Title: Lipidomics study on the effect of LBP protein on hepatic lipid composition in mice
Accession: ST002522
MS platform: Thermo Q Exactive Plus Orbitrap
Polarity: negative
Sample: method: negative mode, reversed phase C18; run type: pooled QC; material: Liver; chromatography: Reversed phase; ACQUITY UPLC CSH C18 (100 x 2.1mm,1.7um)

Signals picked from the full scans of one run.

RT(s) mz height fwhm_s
490 986.5302 4.4e5 11
490 212.8896 4.0e5 7
490 212.6453 3.6e5 7
490 980.5141 2.7e5 9
490 291.0391 2.2e5 75
490 1592.0551 1.9e5 6
490 212.8959 1.7e5 8
490 867.5439 1.5e5 7
490 283.2620 7.4e4 12
492 686.4725 6.7e5 14
492 499.4124 6.0e5 15
492 1630.0941 4.5e5 5
492 758.4930 4.4e5 10
492 795.5134 4.4e5 8
492 765.5718 3.0e5 7
492 1580.0785 2.2e5 5
492 765.5175 2.0e5 12
492 908.5108 1.1e5 11
493 876.5701 6.8e5 8
493 847.5446 5.0e5 7
493 206.1349 4.1e5 7
493 960.5146 3.9e5 8
493 815.5156 2.2e5 5
493 792.5112 2.0e5 12
493 206.3859 1.9e5 5
493 206.1409 1.8e5 8
493 922.4771 1.0e5 11
493 211.1319 8.9e4 18
494 782.5299 2.8e5 8
494 1542.0435 2.0e5 7
494 1493.0325 1.9e5 4
494 201.0749 1.2e5 35
494 239.9011 1.0e5 32
496 872.4618 6.8e5 5
496 797.5293 3.5e5 7
496 866.4452 2.9e5 5
496 952.5209 2.6e5 8
496 500.4159 1.8e5 15
496 485.3452 1.4e5 74
497 828.4760 9.0e5 5
497 820.5082 8.0e5 9
497 309.2049 1.3e5 41
497 202.0126 8.8e4 35
498 927.5166 9.6e5 7
498 316.7368 4.8e5 7
498 214.8822 3.0e5 7
498 742.4983 2.8e5 5
498 881.4718 2.4e5 5
498 233.1012 1.7e5 42
498 215.0195 1.6e5 13
498 341.2308 1.4e5 50
498 390.8677 9.0e4 20
500 733.4779 5.8e5 8
500 293.1737 4.4e5 71
500 854.5618 3.5e5 7
500 718.4781 2.1e5 5
500 215.1332 1.2e5 7
500 243.1946 7.1e4 20
501 766.5331 4.0e5 7
501 471.3294 1.2e5 74
501 1633.1090 9.5e4 12
501 329.2310 7.7e4 15
501 443.2987 7.3e4 19
503 962.5302 9.3e5 8
503 206.6388 6.8e5 8
503 1608.1106 6.7e5 5
503 900.5706 5.1e5 7
503 956.5131 3.7e5 7
503 206.8896 3.4e5 8
503 206.6450 3.1e5 7
503 817.5303 2.9e5 8
503 1024.4998 2.7e5 7
503 1030.5182 2.1e5 8
503 1677.1023 1.8e5 5
503 972.4859 1.6e5 8
503 1582.0949 1.6e5 5
503 206.8957 1.5e5 7
503 910.5120 1.3e5 6
503 878.5200 1.3e5 7
503 221.0227 1.2e5 41
503 500.3642 9.8e4 25
503 241.0235 8.0e4 10
504 763.5564 6.1e5 6
504 880.5278 4.3e5 7
504 816.4768 3.2e5 6
504 236.1034 1.3e5 32
504 211.1321 1.0e5 17
505 1189.7485 8.2e5 5
505 809.5123 7.7e5 12
505 939.5170 6.8e5 7
505 1007.5037 1.3e5 5
505 283.2622 8.8e4 15
505 298.2448 8.8e4 11
505 229.1062 7.5e4 19
507 961.5995 7.7e5 5
507 778.5643 7.2e5 5
507 969.6046 7.1e5 5
507 1227.7403 6.1e5 5
507 953.5331 4.4e5 7
507 593.1193 3.4e5 5
507 1237.7696 3.1e5 5
507 1254.7591 2.7e5 5
507 379.2659 1.5e5 128
507 1494.0398 1.3e5 8
507 744.4933 1.0e5 10
507 257.1375 7.3e4 23
508 316.7367 7.4e5 8
508 224.8016 6.3e5 22
508 944.5581 5.4e5 8
508 226.7992 3.5e5 23
508 798.5274 3.5e5 11
508 848.4620 3.5e5 5
508 843.5390 3.3e5 11
508 318.7349 3.2e5 7
508 1319.6749 2.9e5 5
508 797.5294 2.7e5 8
508 926.5855 1.8e5 8
508 214.9957 1.6e5 41
508 1544.0597 1.5e5 5
508 1012.5462 1.4e5 10
508 916.4532 1.1e5 5
508 213.0134 1.0e5 19
508 842.4458 1.0e5 5
508 306.9354 8.3e4 11
508 533.4533 7.2e4 14
509 898.4778 7.7e5 5
509 784.5088 5.0e5 10
509 892.4607 2.6e5 8
509 692.4460 1.6e5 5
509 960.4470 1.6e5 5
509 505.3292 1.1e5 35
509 232.9298 1.0e5 18
509 266.1496 8.4e4 18
509 821.4656 8.0e4 7
509 387.1119 7.4e4 16
511 841.5164 6.0e5 7
511 872.4620 4.7e5 6
511 906.5434 3.5e5 7
511 842.4873 1.7e5 7
511 210.9477 1.1e5 20
511 242.9415 1.0e5 23
512 1518.0430 2.3e5 8
512 241.1425 1.0e5 12
512 310.9286 8.1e4 11
512 325.1996 8.0e4 26
512 784.5453 7.8e4 8
512 965.5342 7.2e4 8
513 747.4911 7.1e5 7
513 200.1349 5.2e5 7
513 1556.0784 4.3e5 5
513 787.5394 4.2e5 5
513 790.5122 3.4e5 5
513 930.4967 3.4e5 5
513 792.5123 3.0e5 5
513 200.1408 2.3e5 7
513 1004.5015 2.3e5 9
513 200.3858 2.2e5 5
513 327.2153 1.2e5 38
513 200.3915 1.2e5 5
515 856.5270 8.5e5 4
515 796.5090 7.6e5 7
515 733.4995 1.6e5 6
515 866.5848 1.1e5 5
515 1014.4587 8.9e4 5
518 842.5265 2.5e5 18
518 491.3379 2.2e5 6
518 307.0338 1.0e5 35
519 840.5269 5.3e5 11
519 709.4775 3.0e5 8
519 1724.0973 2.7e5 8
520 851.6359 8.6e5 7
520 924.5555 5.2e5 9
520 694.4769 2.1e5 7
520 1632.1023 1.8e5 9
523 770.5072 6.0e5 13
523 980.5128 4.4e5 11
523 1726.1046 1.9e5 8
524 1682.1263 9.6e5 7
526 219.1427 7.7e5 7
527 725.4930 7.5e5 12
527 1580.1369 6.6e5 7
527 1709.1457 5.5e5 5
527 219.3935 4.0e5 7
527 1553.1157 3.9e5 7
527 219.1493 3.5e5 8
527 224.8015 3.0e5 13
527 950.5696 2.6e5 5
527 491.3563 1.5e5 12
528 687.5379 8.7e5 5
528 912.5580 8.7e5 12
528 505.3478 8.1e5 5
528 700.4869 7.9e5 11
528 377.2702 7.2e5 8
528 698.4361 6.2e5 5
528 760.4861 6.2e5 8
528 866.5427 4.9e5 8
528 714.4312 4.7e5 5
528 700.5234 4.3e5 8
528 699.4739 4.0e5 8
528 480.3066 3.4e5 7
528 701.5280 3.3e5 8
528 797.5240 2.6e5 11
528 839.5376 2.2e5 9
528 581.4531 2.1e5 8
528 256.9532 1.4e5 12
528 505.3286 1.1e5 9
530 737.5327 7.6e5 7
530 786.5025 7.5e5 8
530 810.5230 7.1e5 7
530 809.5123 6.8e5 7
530 774.5026 4.3e5 7
530 808.5086 4.0e5 9
530 833.5127 3.7e5 8
530 784.5077 3.4e5 8
530 840.5701 3.2e5 8
530 782.5304 2.5e5 11
530 798.5276 2.3e5 5
530 255.2310 1.9e5 12
530 242.1744 1.1e5 7
531 771.5132 8.6e5 8
531 897.5452 6.3e5 7
531 501.4284 6.2e5 8
531 906.6103 5.5e5 7
531 533.4540 5.1e5 8
531 675.5162 5.1e5 8
531 208.0631 4.4e5 5
531 555.4385 4.3e5 9
531 782.4924 4.0e5 9
531 806.4920 3.9e5 12
531 921.5629 3.9e5 5
531 583.4700 2.3e5 5
531 871.5272 2.3e5 7
531 295.2256 1.8e5 13
531 847.5316 1.5e5 8
531 201.0750 1.3e5 12
532 825.5606 8.5e5 5
532 316.7367 7.5e5 7
532 208.8881 5.7e5 7
532 918.4757 5.1e5 5
532 934.4473 4.8e5 5
532 362.8731 4.5e5 7
532 318.7350 4.2e5 7
532 818.4912 2.0e5 5
532 232.9297 1.9e5 7
532 215.0905 1.6e5 9
532 864.5318 1.1e5 9
534 349.8722 5.1e5 13
534 818.5288 3.4e5 5
534 226.7991 2.9e5 12
534 271.1897 1.3e5 9
535 821.5298 6.7e5 5
535 732.4924 2.7e5 11
536 831.4940 6.0e5 16
538 953.5312 8.2e5 13
540 206.8958 8.2e5 8
542 301.5380 8.2e5 13
542 216.0054 4.2e5 13
544 1634.1247 7.3e5 7
544 767.5277 5.4e5 7
544 746.5095 5.0e5 7
545 721.4984 7.6e5 7
545 726.5038 5.8e5 5
545 899.5600 5.5e5 5
545 213.3936 5.5e5 5
547 699.4928 7.3e5 9
547 720.4925 4.7e5 5
547 213.1492 4.4e5 5
547 213.3996 2.5e5 5
548 255.2310 2.3e5 64
549 1584.1077 4.8e5 12
549 1619.0991 4.3e5 7
549 1643.0978 2.8e5 10
550 202.6309 6.8e5 8
550 202.8821 3.2e5 7
550 202.6367 3.0e5 9
550 283.1894 2.2e5 57
550 202.8870 2.2e5 7
552 580.4917 7.2e5 6
552 792.5252 6.2e5 12
553 301.5470 5.2e5 9
557 873.5446 5.2e5 10
557 207.1488 4.8e5 7
557 207.3995 2.4e5 5
558 207.3936 5.0e5 7
558 752.5196 3.6e5 7
558 233.1528 2.3e5 63
560 1496.0588 7.7e5 7
560 792.5492 4.3e5 8
560 291.0391 2.4e5 87
561 1221.7740 3.4e5 5
561 884.4323 2.5e5 5
561 1502.0082 1.9e5 7
561 230.0268 1.8e5 50
562 836.5768 6.8e5 7
562 868.4618 5.2e5 5
563 211.1322 1.4e5 12
563 327.2308 1.1e5 12
565 862.5919 6.7e5 7
565 848.5391 6.3e5 11
565 233.1011 1.3e5 50
566 761.5781 7.5e5 7
566 316.7367 6.4e5 7
566 557.4544 6.2e5 21
566 1572.0909 6.0e5 7
566 765.6046 5.9e5 5
566 765.4564 5.6e5 5
566 318.7348 3.7e5 4
566 742.5360 3.2e5 5
566 1552.0285 2.7e5 7
566 894.4754 2.7e5 7
568 955.5494 7.5e5 5
568 222.1409 4.6e5 5
568 221.8969 4.2e5 7
568 213.1428 2.5e5 8
568 213.3940 1.7e5 7
568 921.5622 1.6e5 7
568 303.2308 1.4e5 19
568 881.5961 1.4e5 16
568 213.0751 1.4e5 11
568 500.3640 1.3e5 16
570 207.3935 7.8e5 7
570 207.1489 6.6e5 7
570 207.3996 3.9e5 7
570 818.5428 3.1e5 4
570 958.5289 1.9e5 15
570 1587.1240 1.3e5 8
571 768.5504 8.2e5 5
571 801.5586 5.5e5 8
571 1566.0611 2.1e5 7
571 327.2155 1.3e5 47
571 227.0905 1.0e5 13
573 1481.0314 2.5e5 8
573 844.4627 2.4e5 7
573 229.1426 1.2e5 35
574 814.4954 2.5e5 7
574 850.4789 2.3e5 6
574 219.0854 9.3e4 13
574 202.0126 9.2e4 32
575 922.5738 8.7e5 8
575 1524.0914 5.6e5 9
575 1456.0297 4.3e5 7
575 1452.8480 3.4e5 5
575 213.6467 2.4e5 7
575 210.1431 1.4e5 5
577 1426.8335 5.5e5 7
577 908.5588 4.2e5 7
577 844.5066 2.6e5 5
577 1536.0930 2.0e5 7
577 535.4694 1.9e5 18
577 1512.0882 1.8e5 5
577 215.0188 1.7e5 16
577 271.1892 8.9e4 12
578 600.5176 5.1e5 11
578 871.5682 4.7e5 5
578 1551.1094 4.5e5 5
578 1504.0276 3.1e5 5
578 575.5357 2.2e5 5
578 682.4243 1.9e5 9
578 590.4888 1.5e5 8
578 868.4294 1.4e5 8
578 747.5596 8.7e4 9
578 1515.0555 7.2e4 9
580 561.4856 8.6e5 34
580 316.7367 7.1e5 12
580 265.1460 6.1e5 18
580 870.4765 4.7e5 7
580 886.4494 2.0e5 8
580 824.4787 1.7e5 9
580 390.8677 1.0e5 15
580 211.1320 9.1e4 28
580 1554.0547 8.5e4 9
581 558.4617 9.6e5 7
581 650.3980 8.2e5 7
581 761.5296 7.8e5 7
581 876.4935 7.6e5 7
581 585.4819 3.3e5 7
581 798.4783 1.9e5 8
581 938.4652 1.4e5 5
581 825.4953 1.4e5 7
581 213.1113 1.2e5 22
581 762.5640 1.1e5 14
581 661.4772 9.9e4 5
582 870.5445 3.8e5 11
582 858.5194 3.0e5 8
582 806.4924 1.9e5 16
582 636.4781 1.8e5 5
582 938.5310 1.1e5 5
584 875.5614 6.3e5 7
584 722.5096 5.6e5 5
584 349.8722 5.2e5 31
584 786.5616 4.7e5 7
584 226.7992 3.5e5 31
584 318.7350 3.5e5 9
584 235.9242 1.9e5 35
584 1478.8634 1.3e5 7
584 673.5231 9.6e4 12
584 857.5122 8.9e4 8
584 849.4928 8.7e4 6
584 536.4731 8.6e4 11
585 900.4941 6.3e5 7
